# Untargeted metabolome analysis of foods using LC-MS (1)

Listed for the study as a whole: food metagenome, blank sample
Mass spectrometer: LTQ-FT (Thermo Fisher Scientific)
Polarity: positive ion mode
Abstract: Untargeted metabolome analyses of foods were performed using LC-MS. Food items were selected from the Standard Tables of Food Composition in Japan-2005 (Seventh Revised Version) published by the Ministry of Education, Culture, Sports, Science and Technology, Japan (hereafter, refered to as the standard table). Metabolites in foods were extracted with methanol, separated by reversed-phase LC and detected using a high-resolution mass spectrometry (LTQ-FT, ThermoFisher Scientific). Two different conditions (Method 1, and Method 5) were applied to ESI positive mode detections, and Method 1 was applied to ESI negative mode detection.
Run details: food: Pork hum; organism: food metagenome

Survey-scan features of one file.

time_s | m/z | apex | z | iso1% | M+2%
3608 | 1322.617 | 3.2e4 | - | - | -
3608 | 931.526 | 1.4e4 | - | - | -
3610 | 811.446 | 1.8e5 | 1 | 57 | -
3610 | 602.292 | 1.3e5 | 2 | 68 | -
3610 | 915.495 | 3.6e4 | - | - | -
3610 | 1115.547 | 3.5e4 | - | - | -
3610 | 1117.056 | 2.5e4 | - | - | -
3610 | 421.134 | 1.8e4 | - | - | -
3614 | 463.144 | 2.6e4 | - | - | -
3621 | 646.816 | 3.5e4 | 2 | 69 | -
3621 | 1055.550 | 2.6e4 | - | - | -
3621 | 315.133 | 1.4e4 | - | - | -
3625 | 552.329 | 4.7e4 | - | - | -
3625 | 1095.527 | 2.8e4 | 1 | 76 | -
3625 | 1096.551 | 2.3e4 | - | - | -
3625 | 938.525 | 1.8e4 | - | - | -
3627 | 1277.619 | 3.3e4 | - | - | -
3627 | 1259.607 | 2.5e4 | - | - | -
3627 | 696.328 | 2.2e4 | - | - | -
3627 | 1075.566 | 1.9e4 | - | - | -
3627 | 630.307 | 1.9e4 | - | - | -
3630 | 1113.545 | 9.7e4 | 1 | 60 | -
3630 | 797.468 | 7.7e4 | 1 | 46 | -
3630 | 651.409 | 7.5e4 | 1 | 39 | -
3630 | 971.482 | 6.0e4 | 1 | 40 | -
3630 | 633.398 | 5.8e4 | 1 | 47 | -
3630 | 1407.157 | 4.2e4 | - | - | -
3630 | 941.504 | 2.2e4 | 1 | 43 | -
3630 | 621.435 | 2.0e4 | - | - | -
3630 | 1341.122 | 1.7e4 | - | - | -
3633 | 1392.668 | 3.2e4 | 1 | 58 | -
3633 | 765.446 | 1.6e4 | - | - | -
3633 | 847.058 | 1.3e4 | - | - | -
3637 | 943.517 | 2.7e4 | 1 | 46 | -
3642 | 973.498 | 7.4e4 | 1 | 57 | -
3642 | 958.544 | 1.4e4 | - | - | -
3645 | 730.305 | 5.4e4 | 2 | 56 | -
3645 | 966.410 | 4.9e4 | - | - | -
3645 | 966.750 | 3.6e4 | - | - | -
3645 | 966.096 | 3.6e4 | - | - | -
3645 | 747.086 | 2.4e4 | - | - | -
3645 | 960.753 | 2.4e4 | - | - | -
3645 | 738.790 | 2.4e4 | - | - | -
3645 | 1430.168 | 2.1e4 | 2 | 216 | -
3645 | 271.081 | 2.0e4 | - | - | -
3645 | 1348.596 | 1.4e4 | - | - | -
3645 | 959.291 | 1.3e4 | - | - | -
3649 | 719.844 | 2.4e5 | 2 | 78 | -
3649 | 331.102 | 2.2e5 | 1 | 15 | -
3649 | 504.170 | 1.3e5 | 1 | 20 | -
3649 | 961.751 | 4.0e4 | - | - | -
3649 | 562.071 | 3.1e4 | - | - | -
3649 | 1267.612 | 3.1e4 | 2 | 136 | -
3649 | 722.315 | 3.1e4 | - | - | -
3649 | 1120.608 | 2.3e4 | - | - | -
3649 | 673.220 | 2.2e4 | - | - | -
3649 | 767.861 | 2.1e4 | - | - | -
3649 | 938.513 | 1.7e4 | - | - | -
3651 | 704.324 | 2.2e5 | 2 | 79 | -
3651 | 1077.550 | 1.2e5 | 1 | 56 | 22
3651 | 1414.653 | 8.4e4 | 2 | 165 | -
3651 | 1407.647 | 5.9e4 | 1 | 76 | -
3651 | 623.297 | 3.2e4 | - | - | -
3651 | 1408.158 | 2.2e4 | 2 | 207 | -
3651 | 1439.200 | 1.5e4 | - | - | -
3653 | 721.346 | 4.1e4 | - | - | -
3653 | 738.291 | 2.8e4 | - | - | -
3653 | 634.398 | 1.8e4 | - | - | -
3655 | 913.479 | 7.3e4 | 1 | 50 | -
3655 | 1252.587 | 2.0e4 | - | - | -
3658 | 783.450 | 1.3e5 | 1 | 39 | 13
3658 | 1083.537 | 9.2e4 | 1 | 52 | 22
3661 | 1121.574 | 6.8e4 | 1 | 57 | -
3661 | 767.455 | 4.4e4 | 1 | 48 | -
3663 | 637.314 | 2.9e4 | - | - | -
3663 | 998.534 | 2.6e4 | 1 | 66 | -
3666 | 1029.529 | 2.2e4 | - | - | -
3668 | 463.144 | 4.4e4 | - | - | -
3668 | 1001.530 | 2.6e4 | - | - | -
3668 | 1029.515 | 2.3e4 | - | - | -
3668 | 646.817 | 1.9e4 | - | - | -
3671 | 814.465 | 1.5e5 | - | - | -
3673 | 1276.102 | 2.4e4 | - | - | -
3676 | 1103.575 | 2.2e4 | - | - | -
3676 | 747.086 | 1.8e4 | - | - | -
3676 | 987.522 | 1.3e4 | - | - | -
3677 | 943.488 | 1.6e5 | 1 | 55 | -
3677 | 781.435 | 5.8e4 | 1 | 50 | -
3677 | 1103.555 | 2.0e4 | - | - | -
3679 | 973.498 | 7.1e4 | 1 | 60 | -
3679 | 1059.580 | 1.5e4 | - | - | -
3679 | 649.393 | 1.5e4 | - | - | -
3679 | 1075.552 | 1.3e4 | - | - | -
3681 | 347.243 | 2.1e4 | - | - | -
3681 | 1097.545 | 2.1e4 | - | - | -
3681 | 1059.561 | 1.9e4 | - | - | -
3684 | 687.321 | 6.5e4 | 2 | 69 | -
3684 | 1245.591 | 3.2e4 | 1 | 55 | -
3687 | 827.440 | 5.8e4 | 1 | 45 | -
3687 | 1072.567 | 1.9e4 | - | - | -
3690 | 927.492 | 5.4e4 | 1 | 53 | -
3690 | 955.494 | 2.0e4 | - | - | -
3693 | 444.306 | 1.4e5 | 1 | 28 | -
3693 | 699.435 | 1.0e5 | 1 | 42 | -
3693 | 1029.671 | 6.5e4 | 1 | 52 | -
3693 | 719.404 | 3.8e4 | - | - | -
3693 | 685.439 | 3.6e4 | 1 | 53 | -
3693 | 999.515 | 3.3e4 | - | - | -
3693 | 369.204 | 2.9e4 | - | - | -
3693 | 277.216 | 2.7e4 | - | - | -
3696 | 678.515 | 1.4e5 | 1 | 46 | -
3696 | 353.229 | 1.3e5 | 1 | 17 | -
3696 | 213.148 | 1.2e5 | 1 | 15 | -
3696 | 643.477 | 1.2e5 | 1 | 47 | -
3696 | 625.466 | 1.2e5 | 1 | 41 | -
3696 | 607.456 | 8.3e4 | 1 | 34 | -
3696 | 507.367 | 6.0e4 | 1 | 51 | -
3696 | 426.193 | 3.3e4 | - | - | -
3696 | 675.380 | 3.0e4 | - | - | -
3696 | 362.290 | 2.5e4 | - | - | -
3696 | 1120.617 | 2.3e4 | - | - | -
3696 | 354.264 | 2.0e4 | - | - | -
3696 | 563.831 | 1.5e4 | - | - | -
3699 | 589.447 | 2.0e4 | - | - | -
3699 | 350.221 | 2.0e4 | - | - | -
3701 | 561.194 | 1.6e4 | - | - | -
3703 | 1083.537 | 2.5e4 | - | - | -
3705 | 1121.574 | 5.7e4 | 1 | 47 | -
3708 | 624.394 | 7.7e4 | - | - | -
3708 | 637.316 | 2.6e4 | - | - | -
3708 | 899.466 | 2.4e4 | - | - | -
3708 | 747.082 | 2.0e4 | - | - | -
3711 | 1085.555 | 5.2e4 | 1 | 79 | -
3711 | 378.247 | 1.8e4 | - | - | -
3717 | 835.391 | 1.9e4 | - | - | -
3717 | 971.483 | 1.9e4 | - | - | -
3717 | 819.419 | 1.6e4 | - | - | -
3719 | 843.092 | 2.9e4 | - | - | -
3719 | 740.337 | 1.6e4 | 2 | 81 | -
3722 | 783.451 | 2.0e5 | 1 | 43 | 14
3722 | 1245.592 | 8.1e4 | 1 | 68 | -
3722 | 331.102 | 7.5e4 | 1 | 16 | -
3722 | 386.253 | 4.0e4 | - | - | -
3722 | 797.469 | 4.0e4 | - | - | -
3722 | 468.262 | 3.3e4 | - | - | -
3722 | 937.514 | 3.1e4 | 1 | 63 | -
3722 | 915.493 | 2.8e4 | - | - | -
3722 | 861.450 | 2.7e4 | 2 | 106 | -
3722 | 615.386 | 2.0e4 | - | - | -
3722 | 715.298 | 1.9e4 | 2 | 72 | -
3722 | 563.833 | 1.4e4 | - | - | -
3722 | 518.835 | 1.3e4 | - | - | -
3724 | 1391.652 | 2.1e5 | 1 | 89 | 31
3724 | 1061.552 | 1.6e5 | 1 | 59 | 19
3724 | 1392.153 | 1.2e5 | 2 | 165 | -
3724 | 451.236 | 1.1e5 | 1 | 20 | -
3724 | 1113.548 | 6.3e4 | 1 | 66 | -
3724 | 651.410 | 6.0e4 | 1 | 45 | -
3724 | 633.399 | 5.0e4 | 1 | 42 | -
3724 | 504.171 | 4.5e4 | - | - | -
3724 | 704.841 | 4.4e4 | 2 | 77 | -
3724 | 1017.529 | 3.0e4 | - | - | -
3724 | 753.477 | 2.9e4 | - | - | -
3724 | 911.501 | 2.7e4 | - | - | -
3724 | 1095.528 | 2.5e4 | - | - | -
3724 | 273.075 | 2.2e4 | - | - | -
3724 | 884.476 | 1.9e4 | - | - | -
3724 | 433.224 | 1.6e4 | - | - | -
3724 | 1018.517 | 1.6e4 | - | - | -
3730 | 721.415 | 8.0e4 | 1 | 42 | -
3730 | 1210.590 | 4.5e4 | 2 | 101 | -
3730 | 1053.524 | 3.9e4 | - | - | -
3732 | 1087.567 | 1.9e5 | 1 | 61 | 25
3732 | 867.473 | 6.4e4 | 1 | 45 | -
3732 | 999.513 | 6.1e4 | 1 | 61 | -
3732 | 703.404 | 5.0e4 | - | - | -
3732 | 883.480 | 4.3e4 | - | - | -
3732 | 943.525 | 3.9e4 | - | - | -
3732 | 882.570 | 3.1e4 | - | - | -
3732 | 691.440 | 3.1e4 | 1 | 32 | -
3732 | 1016.543 | 2.4e4 | - | - | -
3732 | 925.511 | 2.3e4 | - | - | -
3732 | 315.134 | 2.1e4 | - | - | -
3732 | 518.343 | 1.7e4 | - | - | -
3737 | 1203.580 | 5.0e4 | 1 | 68 | -
3737 | 945.508 | 3.2e4 | - | - | -
3741 | 941.492 | 2.3e4 | - | - | -
3744 | 1073.590 | 4.6e4 | 1 | 51 | -
3744 | 1031.131 | 1.3e4 | - | - | -
3744 | 442.287 | 1.3e4 | - | - | -
3746 | 554.753 | 3.1e4 | - | - | -
3746 | 1030.108 | 1.7e4 | - | - | -
3746 | 1029.180 | 1.7e4 | - | - | -
3746 | 562.741 | 1.6e4 | - | - | -
3748 | 673.219 | 2.0e4 | - | - | -
3748 | 1029.861 | 2.0e4 | - | - | -
3748 | 1045.536 | 1.4e4 | - | - | -
3748 | 1028.930 | 1.4e4 | - | - | -
3750 | 1051.507 | 6.0e4 | 1 | 50 | -
3750 | 584.254 | 4.6e4 | - | - | -
3750 | 1015.520 | 2.0e4 | - | - | -
3750 | 925.489 | 1.7e4 | - | - | -
3750 | 1030.009 | 1.4e4 | - | - | -
3753 | 345.138 | 1.3e5 | - | - | -
3753 | 199.988 | 5.2e4 | - | - | -
3753 | 227.982 | 3.3e4 | - | - | -
3753 | 750.201 | 2.9e4 | - | - | -
3753 | 677.017 | 2.0e4 | - | - | -
3753 | 610.567 | 1.5e4 | - | - | -
3753 | 1122.360 | 1.4e4 | - | - | -
3756 | 1068.586 | 4.3e4 | 2 | 158 | -
3756 | 1069.344 | 3.9e4 | - | - | -
3756 | 1107.100 | 1.9e4 | 2 | 95 | -
3756 | 1068.340 | 1.9e4 | - | - | -
3758 | 1101.545 | 1.4e5 | 1 | 66 | 23
3758 | 1068.834 | 6.6e4 | - | - | -
3760 | 293.211 | 2.3e4 | - | - | -
3760 | 686.310 | 2.2e4 | - | - | -
3763 | 244.190 | 5.9e4 | - | - | -
3763 | 311.221 | 5.7e4 | 1 | 18 | -
3763 | 357.248 | 1.8e4 | - | - | -
3766 | 1245.589 | 1.5e5 | 1 | 71 | 29
3766 | 1113.546 | 1.2e5 | 1 | 58 | -
3766 | 958.504 | 8.7e4 | 1 | 55 | 20
3766 | 651.409 | 8.1e4 | 1 | 36 | -
3766 | 783.451 | 8.0e4 | 1 | 41 | -
3766 | 633.398 | 6.8e4 | 1 | 35 | -
3766 | 442.291 | 4.4e4 | - | - | -
3766 | 827.442 | 2.8e4 | - | - | -
3766 | 797.426 | 1.9e4 | - | - | -
3766 | 1227.575 | 1.8e4 | - | - | -
3768 | 937.515 | 5.6e4 | 1 | 58 | -
3768 | 1262.621 | 5.2e4 | 1 | 58 | -
3768 | 1095.530 | 5.1e4 | 1 | 65 | 23
3768 | 329.232 | 5.0e4 | 1 | 22 | -
3768 | 346.258 | 3.2e4 | - | - | -
3768 | 1179.577 | 2.0e4 | 2 | 123 | -
3768 | 615.386 | 1.9e4 | - | - | -
3770 | 351.213 | 2.5e4 | - | - | -
3772 | 500.326 | 1.4e4 | - | - | -
3772 | 1040.534 | 1.3e4 | - | - | -
3777 | 347.243 | 3.8e4 | - | - | -
3777 | 1261.097 | 2.9e4 | - | - | -
3786 | 1284.110 | 1.3e5 | 2 | 148 | -
3786 | 863.378 | 4.3e4 | 3 | 130 | -
3786 | 519.209 | 3.7e4 | - | - | -
3786 | 747.088 | 3.4e4 | - | - | -
3786 | 561.192 | 2.8e4 | - | - | -
3786 | 748.638 | 2.8e4 | - | - | -
3786 | 1120.617 | 2.7e4 | - | - | -
3790 | 331.102 | 2.4e5 | 1 | 17 | -
3790 | 646.816 | 1.8e5 | 2 | 65 | -
3790 | 504.171 | 1.6e5 | 1 | 19 | -
3790 | 1115.545 | 8.3e4 | 2 | 132 | -
3790 | 657.277 | 6.9e4 | 2 | 50 | -
3790 | 1195.084 | 6.4e4 | - | - | -
3790 | 1194.564 | 5.3e4 | 1 | 75 | -
3790 | 1279.609 | 4.5e4 | - | - | -
3790 | 869.378 | 4.4e4 | - | - | -
3790 | 517.716 | 3.7e4 | - | - | -
3790 | 516.971 | 3.5e4 | - | - | -
3790 | 967.414 | 3.4e4 | - | - | -
3790 | 868.711 | 3.1e4 | - | - | -
3790 | 673.213 | 3.0e4 | - | - | -
3790 | 675.746 | 2.5e4 | - | - | -
3790 | 271.082 | 2.1e4 | - | - | -
3790 | 610.564 | 2.0e4 | - | - | -
3790 | 1297.566 | 1.7e4 | - | - | -
3794 | 1124.100 | 2.2e4 | - | - | -
3794 | 289.092 | 1.4e4 | - | - | -
3798 | 1084.531 | 3.1e4 | - | - | -
3798 | 795.450 | 2.8e4 | - | - | -
3805 | 911.498 | 2.2e4 | - | - | -
3808 | 811.450 | 1.3e4 | - | - | -
3814 | 649.394 | 2.5e4 | 1 | 51 | -
3814 | 631.383 | 1.8e4 | - | - | -
3816 | 781.431 | 2.1e4 | - | - | -
3816 | 975.510 | 1.4e4 | - | - | -
3818 | 329.232 | 3.2e4 | - | - | -
3818 | 346.259 | 1.8e4 | - | - | -
3818 | 494.289 | 1.3e4 | - | - | -
3819 | 944.520 | 6.3e4 | - | - | -
3821 | 899.460 | 1.0e5 | 1 | 50 | 19
3823 | 681.303 | 4.9e4 | 2 | 77 | -
3823 | 1031.507 | 4.1e4 | 1 | 47 | -
3823 | 1361.596 | 2.4e4 | - | - | -
3823 | 961.519 | 2.0e4 | - | - | -
3825 | 375.184 | 6.0e4 | 1 | 27 | -
3825 | 979.486 | 1.7e4 | - | - | -
3828 | 987.513 | 2.4e4 | 1 | 56 | -
3830 | 477.305 | 4.7e4 | 1 | 25 | -
3831 | 1125.559 | 5.7e4 | 1 | 52 | -
3834 | 1073.554 | 1.0e5 | 1 | 63 | 23
3836 | 823.484 | 2.2e4 | - | - | -
3838 | 721.415 | 8.3e4 | 1 | 48 | -
3838 | 853.457 | 8.0e4 | 1 | 52 | -
3838 | 703.405 | 6.7e4 | 1 | 38 | -
3838 | 811.447 | 6.2e4 | 1 | 54 | -
3838 | 867.472 | 3.7e4 | 1 | 48 | -
3838 | 691.442 | 3.0e4 | - | - | -
3838 | 423.363 | 1.7e4 | - | - | -
3838 | 474.281 | 1.5e4 | - | - | -
3840 | 1012.546 | 5.8e4 | - | - | -
3840 | 1057.558 | 5.6e4 | 1 | 54 | -
3840 | 506.778 | 5.1e4 | 2 | 50 | -
3840 | 448.207 | 2.7e4 | - | - | -
3840 | 335.149 | 2.0e4 | - | - | -
3840 | 352.175 | 1.6e4 | - | - | -
3840 | 913.506 | 1.3e4 | - | - | -
3843 | 915.497 | 2.2e5 | 1 | 52 | 17
3843 | 1122.549 | 1.2e5 | 2 | 149 | -
3843 | 1071.532 | 4.8e4 | - | - | -
3843 | 631.814 | 3.5e4 | 2 | 51 | -
3843 | 615.385 | 2.5e4 | - | - | -
3843 | 1131.553 | 1.7e4 | - | - | -
3847 | 331.103 | 7.0e4 | - | - | -
3847 | 651.410 | 6.8e4 | 1 | 41 | -
3847 | 504.172 | 5.3e4 | - | - | -
3847 | 457.369 | 3.3e4 | - | - | -
3847 | 1120.608 | 3.1e4 | - | - | -
3847 | 1127.633 | 2.8e4 | - | - | -
3847 | 1262.632 | 2.6e4 | - | - | -
3847 | 1094.563 | 2.0e4 | - | - | -
3847 | 1122.044 | 2.0e4 | - | - | -
3847 | 658.323 | 1.7e4 | - | - | -
3850 | 981.506 | 1.1e5 | 1 | 56 | -
3850 | 1113.548 | 7.7e4 | 1 | 70 | 21
3850 | 1013.547 | 4.9e4 | 1 | 58 | -
3850 | 633.400 | 4.8e4 | 1 | 42 | -
3850 | 519.209 | 4.1e4 | - | - | -
3850 | 843.092 | 4.0e4 | - | - | -
3850 | 1102.565 | 3.8e4 | - | - | -
3850 | 797.467 | 3.4e4 | - | - | -
3850 | 748.643 | 3.0e4 | - | - | -
3850 | 673.219 | 3.0e4 | - | - | -
3850 | 610.564 | 2.4e4 | - | - | -
3850 | 483.720 | 1.7e4 | - | - | -
3850 | 789.154 | 1.4e4 | - | - | -
3853 | 959.291 | 1.5e5 | - | - | -
3853 | 1113.557 | 7.3e4 | 1 | 74 | -
3853 | 959.866 | 6.1e4 | - | - | -
3853 | 519.752 | 5.8e4 | 2 | 65 | -
3853 | 964.821 | 5.3e4 | - | - | -
3853 | 959.961 | 4.9e4 | - | - | -
3853 | 562.071 | 3.7e4 | - | - | -
3853 | 967.414 | 3.6e4 | - | - | -
3853 | 562.951 | 3.5e4 | - | - | -
3853 | 1059.446 | 3.4e4 | 1 | 51 | -
3853 | 516.971 | 3.2e4 | - | - | -
3853 | 560.320 | 2.9e4 | - | - | -
3853 | 937.519 | 2.5e4 | - | - | -
3853 | 563.831 | 2.5e4 | - | - | -
3853 | 997.495 | 2.1e4 | - | - | -
3853 | 518.460 | 1.8e4 | - | - | -
3854 | 978.502 | 7.0e4 | 2 | 104 | -
3854 | 959.157 | 6.0e4 | - | - | -
3854 | 960.897 | 3.7e4 | - | - | -
3854 | 958.984 | 3.5e4 | - | - | -
3854 | 1120.595 | 3.4e4 | - | - | -
3854 | 191.912 | 3.0e4 | - | - | -
3854 | 612.643 | 2.9e4 | - | - | -
3854 | 1130.575 | 2.4e4 | - | - | -
3854 | 846.081 | 2.2e4 | - | - | -
3854 | 613.693 | 2.1e4 | - | - | -
3854 | 958.130 | 1.6e4 | - | - | -
3856 | 1072.576 | 8.0e4 | 1 | 70 | -
3856 | 986.485 | 5.8e4 | 2 | 101 | -
3856 | 527.739 | 4.5e4 | 2 | 50 | -
3856 | 548.251 | 4.3e4 | 2 | 61 | -
3856 | 960.177 | 4.1e4 | - | - | -
3856 | 959.068 | 4.1e4 | - | - | -
3856 | 200.237 | 3.2e4 | - | - | -
3856 | 983.521 | 2.6e4 | - | - | -
3861 | 313.237 | 6.7e4 | 1 | 20 | -
3861 | 635.415 | 6.1e4 | 1 | 44 | -
3861 | 997.470 | 2.1e4 | - | - | -
3861 | 618.409 | 2.0e4 | - | - | -
3861 | 946.530 | 1.8e4 | - | - | -
3864 | 929.511 | 7.0e4 | 1 | 50 | -
3867 | 767.458 | 1.6e4 | - | - | -
3872 | 494.288 | 3.6e4 | - | - | -
3872 | 377.199 | 1.6e4 | - | - | -
3872 | 1027.511 | 1.4e4 | - | - | -
3874 | 1029.525 | 1.7e5 | 1 | 54 | 22
3874 | 476.276 | 3.7e4 | - | - | -
3882 | 583.324 | 2.2e4 | - | - | -
3884 | 309.205 | 2.1e4 | - | - | -
3885 | 942.509 | 3.7e4 | - | - | -
3888 | 1027.549 | 1.5e4 | - | - | -
3890 | 925.478 | 1.6e5 | 1 | 53 | 22
3890 | 601.336 | 4.2e4 | 1 | 32 | -
3890 | 1045.523 | 2.6e4 | 1 | 59 | -
3890 | 811.441 | 1.6e4 | - | - | -
3890 | 809.428 | 1.4e4 | - | - | -
3892 | 311.221 | 2.4e4 | - | - | -
3892 | 492.270 | 2.2e4 | - | - | -
3894 | 347.243 | 2.7e4 | - | - | -
3896 | 957.502 | 1.4e5 | 1 | 55 | -
3896 | 973.499 | 2.9e4 | - | - | -
3896 | 899.460 | 2.7e4 | 1 | 38 | -
